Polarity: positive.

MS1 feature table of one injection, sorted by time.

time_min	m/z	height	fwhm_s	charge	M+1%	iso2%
4.45	657.169	2.3e1	2	-	-	-
4.46	623.147	1.6e1	5	-	-	-
4.47	209.085	2.8e1	4	-	-	-
4.47	804.764	1.5e1	4	-	-	-
4.48	145.929	1.3e1	4	-	-	-
4.49	736.734	5.2e1	4	3	186	-
4.49	346.231	3.1e1	2	-	-	-
4.49	155.033	2.0e1	5	-	-	-
4.50	496.213	5.2e1	4	-	-	-
4.51	130.968	5.8e1	8	-	-	-
4.51	127.039	1.9e1	2	-	-	-
4.52	536.221	3.7e1	6	-	-	-
4.52	363.162	1.4e1	3	-	-	-
4.57	128.954	5.4e1	9	-	-	-
4.57	711.181	2.9e1	3	-	-	-
4.57	111.019	4.4e1	25	-	-	-
4.57	186.960	3.1e1	7	-	-	-
4.57	423.135	1.6e1	5	-	-	-
4.57	112.016	1.6e1	10	-	-	-
4.58	771.692	2.1e1	3	-	-	-
4.59	593.156	6.3e1	8	-	-	-
4.59	496.220	5.4e1	3	-	-	-
4.60	788.196	5.0e1	3	-	-	-
4.60	302.207	4.6e1	3	-	-	-
4.60	141.962	3.9e1	15	-	-	-
4.60	578.146	2.3e1	9	-	-	-
4.61	578.155	2.5e1	5	-	-	-
4.61	110.019	1.8e1	11	-	-	-
4.61	130.008	1.3e1	8	-	-	-
4.62	370.246	4.3e1	4	-	-	-
4.63	163.133	5.3e1	3	-	-	-
4.63	356.222	3.8e1	3	-	-	-
4.63	107.071	1.5e1	3	-	-	-
4.64	111.984	2.0e1	10	-	-	-
4.66	559.159	4.9e1	3	-	-	-
4.66	554.211	3.0e1	4	-	-	-
4.66	143.108	1.6e1	3	-	-	-
4.66	769.140	1.4e1	3	-	-	-
4.67	137.060	7.2e1	3	-	-	-
4.67	437.994	2.7e1	3	-	-	-
4.68	789.187	4.1e1	4	-	-	-
4.69	540.243	3.8e1	3	-	-	-
4.69	565.159	2.0e1	5	-	-	-
4.69	423.130	1.2e1	3	-	-	-
4.69	627.153	1.2e1	4	-	-	-
4.72	597.172	2.0e1	6	-	-	-
4.72	318.182	1.9e1	4	-	-	-
4.74	735.895	2.9e1	3	-	-	-
4.74	182.978	1.9e1	4	-	-	-
4.74	578.156	3.8e1	5	-	-	-
4.74	736.424	1.7e1	5	-	-	-
4.74	316.046	1.6e1	6	-	-	-
4.74	331.166	1.4e1	3	-	-	-
4.75	831.225	5.0e1	3	-	-	-
4.77	111.017	4.4e1	4	-	-	-
4.78	344.257	3.6e1	4	-	-	-
4.78	579.154	1.5e1	5	-	-	-
4.79	322.067	5.0e1	2	-	-	-
4.79	102.012	1.3e1	3	-	-	-
4.81	141.959	3.6e1	9	-	-	-
4.81	787.195	2.1e1	4	-	-	-
4.82	757.208	2.2e1	6	-	-	-
4.83	111.021	3.9e1	6	-	-	-
4.83	112.015	2.2e1	7	-	-	-
4.83	110.018	1.5e1	4	-	-	-
4.84	758.351	4.2e1	4	-	-	-
4.85	678.077	4.7e1	3	-	-	-
4.85	1625.334	4.3e1	3	1	79	-
4.85	815.175	3.4e1	4	-	-	-
4.86	855.127	7.1e1	4	-	-	-
4.86	804.991	4.2e1	3	-	-	-
4.86	812.666	3.2e1	4	2	122	-
4.87	147.044	5.8e1	4	-	-	-
4.87	795.117	4.8e1	2	-	-	-
4.87	1564.328	3.5e1	4	-	-	-
4.88	1594.330	6.8e1	4	-	-	-
4.88	1512.390	4.5e1	3	-	-	-
4.88	771.469	4.3e1	3	-	-	-
4.88	211.133	3.5e1	3	-	-	-
4.88	783.165	3.2e1	3	-	-	-
4.88	195.068	3.2e1	3	-	-	-
4.88	786.181	3.0e1	4	-	-	-
4.88	809.158	2.9e1	4	-	-	-
4.89	826.118	5.5e1	4	1	74	-
4.89	1566.320	2.5e1	4	-	-	-
4.89	787.197	2.1e1	4	-	-	-
4.89	784.189	2.0e1	3	-	-	-
4.89	626.281	1.5e1	4	-	-	-
4.90	797.662	6.5e1	4	2	61	-
4.90	649.088	4.8e1	4	-	-	-
4.90	648.072	4.7e1	4	-	-	-
4.90	828.148	2.2e1	3	-	-	-
4.90	186.961	2.2e1	4	-	-	-
4.90	414.560	1.3e1	3	-	-	-
4.90	770.188	6.4e1	4	-	-	-
4.91	413.066	3.8e1	5	-	-	-
4.91	386.125	2.3e1	5	-	-	-
4.92	112.018	1.7e1	4	-	-	-
4.92	171.996	1.3e1	11	-	-	-
4.92	145.926	1.2e1	7	-	-	-
4.93	111.981	1.9e1	3	-	-	-
4.93	565.139	1.4e1	6	-	-	-
4.94	463.117	4.8e1	5	-	-	-
4.94	169.983	1.3e1	3	-	-	-
4.95	128.953	5.4e1	8	-	-	-
4.95	851.252	3.7e1	4	-	-	-
4.95	175.153	3.3e1	4	-	-	-
4.96	677.206	5.8e1	3	-	-	-
4.96	207.066	5.5e1	3	-	-	-
4.96	321.056	3.0e1	4	-	-	-
4.96	112.014	1.9e1	4	-	-	-
4.97	607.150	2.5e1	8	-	-	-
4.98	182.189	6.2e1	3	-	-	-
5.01	186.959	4.3e1	5	-	-	-
5.01	976.294	1.6e1	4	-	-	-
5.01	110.019	1.4e1	13	-	-	-
5.01	624.281	5.3e1	12	-	-	-
5.01	700.182	5.0e1	2	-	-	-
5.01	115.967	1.6e1	7	-	-	-
5.02	510.236	5.2e1	3	-	-	-
5.02	189.096	3.8e1	3	-	-	-
5.02	546.116	3.5e1	3	-	-	-
5.02	114.972	1.2e1	7	-	-	-
5.03	624.270	4.9e1	9	1	49	-
5.03	111.985	2.3e1	4	-	-	-
5.04	209.154	6.1e1	3	-	-	-
5.04	141.959	4.1e1	9	-	-	-
5.04	130.008	1.5e1	4	-	-	-
5.06	638.176	3.3e1	3	-	-	-
5.07	331.082	5.8e1	4	-	-	-
5.07	701.174	3.6e1	4	-	-	-
5.07	158.006	2.8e1	6	-	-	-
5.08	801.200	3.7e1	4	-	-	-
5.08	111.981	2.7e1	4	-	-	-
5.09	141.963	4.2e1	11	-	-	-
5.09	112.017	2.6e1	6	-	-	-
5.10	154.987	1.7e1	6	-	-	-
5.11	186.956	3.8e1	9	-	-	-
5.11	425.203	3.6e1	4	-	-	-
5.11	480.122	1.3e1	3	-	-	-
5.12	463.157	5.1e1	4	-	-	-
5.12	163.061	3.7e1	4	-	-	-
5.12	127.039	3.1e1	3	-	-	-
5.13	351.074	2.9e1	4	-	-	-
5.14	177.054	2.1e1	3	-	-	-
5.15	569.189	5.0e1	4	-	-	-
5.15	111.984	2.1e1	4	-	-	-
5.15	133.104	2.0e1	2	-	-	-
5.16	787.193	5.5e1	5	-	-	-
5.18	588.315	5.1e1	3	-	-	-
5.18	378.237	2.9e1	4	-	-	-
5.19	607.166	5.3e1	4	-	-	-
5.19	799.160	3.7e1	4	1	52	-
5.20	655.166	2.5e1	4	-	-	-
5.20	608.178	1.7e1	4	-	-	-
5.21	477.276	4.2e1	3	-	-	-
5.23	433.117	6.8e1	3	-	-	-
5.23	128.955	5.2e1	5	-	-	-
5.23	158.002	2.3e1	5	-	-	-
5.23	171.995	1.4e1	9	-	-	-
5.23	112.959	1.4e1	5	-	-	-
5.23	102.016	1.2e1	4	-	-	-
5.23	449.101	2.5e1	2	-	-	-
5.23	509.154	2.2e1	2	-	-	-
5.23	762.263	1.3e1	3	-	-	-
5.24	801.239	3.9e1	2	-	-	-
5.24	551.232	1.3e1	8	-	-	-
5.25	263.972	4.6e1	3	-	-	-
5.25	105.035	3.2e1	3	-	-	-
5.27	123.046	2.6e1	2	-	-	-
5.28	773.218	2.3e1	5	-	-	-
5.28	115.963	1.5e1	7	-	-	-
5.29	157.999	2.7e1	3	-	-	-
5.29	149.024	2.2e1	5	-	-	-
5.29	829.184	6.2e1	3	-	-	-
5.29	830.172	3.4e1	4	-	-	-
5.30	1530.284	7.1e1	3	1	99	-
5.30	1532.308	4.5e1	3	-	-	-
5.30	541.117	1.9e1	3	-	-	-
5.31	757.200	6.0e1	5	1	40	-
5.31	525.119	4.5e1	3	-	-	-
5.31	1017.231	2.5e1	3	-	-	-
5.31	509.128	2.4e1	4	-	-	-
5.31	636.045	2.0e1	4	-	-	-
5.32	757.190	5.6e1	4	1	43	-
5.32	546.047	2.2e1	3	-	-	-
5.32	526.131	1.9e1	2	-	-	-
5.32	742.175	1.6e1	4	-	-	-
5.33	829.171	7.2e1	4	-	-	-
5.34	625.165	1.5e1	6	-	-	-
5.34	845.209	5.4e1	2	-	-	-
5.34	507.106	4.4e1	4	-	-	-
5.34	469.051	3.3e1	5	-	-	-
5.35	141.961	4.7e1	5	-	-	-
5.36	133.101	1.9e1	3	-	-	-
5.37	801.205	2.3e1	6	-	-	-
5.38	331.081	2.7e1	4	-	-	-
5.40	520.227	6.2e1	5	-	-	-
5.40	112.016	2.2e1	16	-	-	-
5.41	479.124	1.3e1	4	-	-	-
